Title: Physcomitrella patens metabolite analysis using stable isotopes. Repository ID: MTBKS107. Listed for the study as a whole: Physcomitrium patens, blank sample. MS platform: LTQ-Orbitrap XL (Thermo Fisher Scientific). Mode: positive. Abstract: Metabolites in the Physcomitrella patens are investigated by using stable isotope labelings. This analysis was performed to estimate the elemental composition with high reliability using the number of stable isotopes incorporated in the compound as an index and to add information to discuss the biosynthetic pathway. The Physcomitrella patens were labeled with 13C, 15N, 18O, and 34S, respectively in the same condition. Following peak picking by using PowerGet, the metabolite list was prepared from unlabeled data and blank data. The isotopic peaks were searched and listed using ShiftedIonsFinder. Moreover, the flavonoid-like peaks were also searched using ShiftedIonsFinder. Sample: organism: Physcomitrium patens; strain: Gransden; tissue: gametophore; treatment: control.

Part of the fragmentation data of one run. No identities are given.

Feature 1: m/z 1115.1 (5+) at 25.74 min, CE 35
1352.3  1.000
1368.9  0.490
1365.2  0.468
1356.5  0.447
1353.0  0.443
1331.8  0.339
1081.1  0.263
1324.2  0.258
1330.7  0.236
1347.9  0.233
1327.3  0.227
1094.9  0.215
1336.1  0.208
1328.0  0.204
1279.6  0.189
1278.7  0.188
1368.0  0.186
1081.8  0.185

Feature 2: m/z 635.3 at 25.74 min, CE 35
617.2  1.000
607.3  0.187
589.2  0.092
472.2  0.083
498.2  0.042
468.2  0.037

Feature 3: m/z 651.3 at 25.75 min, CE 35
633.1  1.000
634.2  0.345
605.3  0.090
606.3  0.042

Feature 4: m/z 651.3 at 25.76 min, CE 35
634.3  1.000
633.7  0.301
606.3  0.104

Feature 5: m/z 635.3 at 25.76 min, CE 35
617.2  1.000
607.3  0.117
589.3  0.087
472.3  0.082
606.6  0.073
498.2  0.042
454.1  0.035
480.3  0.033

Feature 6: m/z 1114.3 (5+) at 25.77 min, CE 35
1352.8  1.000
1352.0  0.876
1081.1  0.583
1279.1  0.479
1327.7  0.436
1097.1  0.434
1368.7  0.422
1348.1  0.337
1356.7  0.328
1330.5  0.324
1331.2  0.324
1364.7  0.323
1095.0  0.309
1332.1  0.305
1367.9  0.285
1319.9  0.244
1336.5  0.238
1081.9  0.230

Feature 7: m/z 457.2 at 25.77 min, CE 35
439.2  1.000
421.0  0.595
209.1  0.337
191.1  0.308
317.2  0.302
335.1  0.157
403.1  0.157
438.4  0.153
299.2  0.115
293.0  0.086
163.2  0.080
195.1  0.080
227.0  0.079
353.1  0.072
281.1  0.067
213.1  0.045
271.2  0.040
207.1  0.035

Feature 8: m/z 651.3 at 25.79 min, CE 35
633.2  1.000
634.2  0.336
605.3  0.089
606.3  0.032
414.2  0.030

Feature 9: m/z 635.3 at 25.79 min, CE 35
617.2  1.000
607.2  0.173
472.2  0.128
589.2  0.096
498.1  0.070
454.2  0.045
480.3  0.040

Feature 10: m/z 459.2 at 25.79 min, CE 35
175.1  1.000
193.0  0.821
441.2  0.637
211.0  0.634
423.1  0.185
133.1  0.134
440.4  0.130
450.3  0.093
248.9  0.066
405.3  0.062
415.3  0.051
209.0  0.040
149.1  0.038
319.2  0.034

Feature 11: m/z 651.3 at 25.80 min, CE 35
634.3  1.000
633.6  0.223
606.3  0.105

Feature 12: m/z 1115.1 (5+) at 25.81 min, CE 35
1352.7  1.000
1368.8  0.316
1327.9  0.303
1081.5  0.286
1351.7  0.264
1364.5  0.251
1348.0  0.187
1356.7  0.182
1332.1  0.181
1331.2  0.176
1365.5  0.168
1324.1  0.156
1095.0  0.149
1097.4  0.148
1080.8  0.136
1368.2  0.133
1336.3  0.133
1361.3  0.132

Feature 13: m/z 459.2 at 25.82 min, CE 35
175.1  1.000
193.1  0.710
211.1  0.554
440.9  0.421
440.1  0.152
133.2  0.126
423.1  0.115
249.2  0.072
422.1  0.071
210.2  0.067
439.2  0.041
209.0  0.039
405.2  0.039
149.1  0.035

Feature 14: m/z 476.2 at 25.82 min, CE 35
459.0  1.000
175.3  0.625
440.9  0.602
211.1  0.490
193.0  0.401
458.3  0.380
440.1  0.111
423.2  0.096
249.1  0.049
457.5  0.037

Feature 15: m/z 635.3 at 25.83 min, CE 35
617.2  1.000
607.2  0.182
472.3  0.167
589.4  0.088
498.1  0.077
454.2  0.052
480.3  0.044
398.3  0.032

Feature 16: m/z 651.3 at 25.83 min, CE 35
633.2  1.000
605.3  0.099

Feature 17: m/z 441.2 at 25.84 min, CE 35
175.1  1.000
423.2  0.856
193.2  0.444
405.1  0.377
211.0  0.184
422.5  0.168
133.2  0.152
432.4  0.105
192.6  0.094
319.2  0.071
379.3  0.058
301.3  0.054
231.1  0.053
397.3  0.042
387.2  0.033

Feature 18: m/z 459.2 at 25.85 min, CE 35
175.1  1.000
193.0  0.655
211.1  0.483
440.9  0.396
133.0  0.107
210.4  0.095
423.1  0.092
440.2  0.076
439.4  0.070
249.0  0.062
422.1  0.046
209.0  0.036
405.0  0.030

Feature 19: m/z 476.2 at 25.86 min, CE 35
458.9  1.000
440.9  0.651
175.1  0.586
211.2  0.429
193.1  0.396
458.3  0.351
423.1  0.096
248.9  0.056
439.9  0.053

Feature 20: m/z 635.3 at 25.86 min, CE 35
617.1  1.000
472.3  0.177
607.4  0.162
498.2  0.095
589.3  0.089
454.2  0.050
480.1  0.044
468.2  0.031

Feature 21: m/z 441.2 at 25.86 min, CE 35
175.1  1.000
423.1  0.896
193.0  0.503
405.0  0.355
422.4  0.236
133.1  0.177
211.1  0.172
432.2  0.147
379.1  0.079
319.3  0.071
231.0  0.062
301.2  0.054
191.2  0.046
387.2  0.045
337.0  0.037
409.1  0.035
408.1  0.034
397.3  0.033

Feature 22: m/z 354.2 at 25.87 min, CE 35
336.1  1.000
189.1  0.059
130.0  0.051
207.0  0.049

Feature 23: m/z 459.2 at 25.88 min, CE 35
175.1  1.000
193.1  0.734
211.1  0.454
441.0  0.353
440.2  0.193
210.3  0.166
423.0  0.117
133.2  0.104
209.1  0.081
249.0  0.072
422.0  0.058
439.2  0.047
405.2  0.033
191.1  0.032

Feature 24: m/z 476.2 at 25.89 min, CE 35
458.9  1.000
175.2  0.520
441.0  0.483
211.0  0.398
193.1  0.340
458.2  0.166
440.2  0.130
423.0  0.098
192.5  0.056
249.0  0.054
457.6  0.053

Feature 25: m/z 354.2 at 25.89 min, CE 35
336.1  1.000
189.1  0.047
207.1  0.046
130.1  0.046

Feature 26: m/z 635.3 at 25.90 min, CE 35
617.2  1.000
607.3  0.161
472.2  0.152
616.6  0.087
498.2  0.086
589.2  0.082
454.3  0.047
480.2  0.045
468.2  0.034
606.3  0.031
398.3  0.031

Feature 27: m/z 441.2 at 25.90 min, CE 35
423.1  1.000
175.1  0.954
193.0  0.538
405.1  0.424
422.3  0.242
211.2  0.207
133.1  0.169
432.2  0.168
319.2  0.091
231.0  0.083
397.3  0.070
336.7  0.068
301.3  0.051
409.2  0.050
283.0  0.045
408.3  0.044
322.7  0.044
424.1  0.043

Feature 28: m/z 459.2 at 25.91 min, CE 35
175.2  1.000
193.1  0.597
211.1  0.488
441.0  0.311
440.2  0.307
210.2  0.278
209.2  0.228
192.3  0.150
133.1  0.129
422.1  0.114
423.1  0.109
439.4  0.107
191.1  0.086
249.0  0.057
442.3  0.048
405.2  0.040
231.0  0.031
421.1  0.031

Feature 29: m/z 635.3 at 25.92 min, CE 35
617.2  1.000
607.3  0.128
472.3  0.122
589.3  0.076
498.3  0.066
606.5  0.055
454.2  0.037
480.2  0.030

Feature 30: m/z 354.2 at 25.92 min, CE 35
336.1  1.000
189.1  0.047
130.0  0.041
207.2  0.035
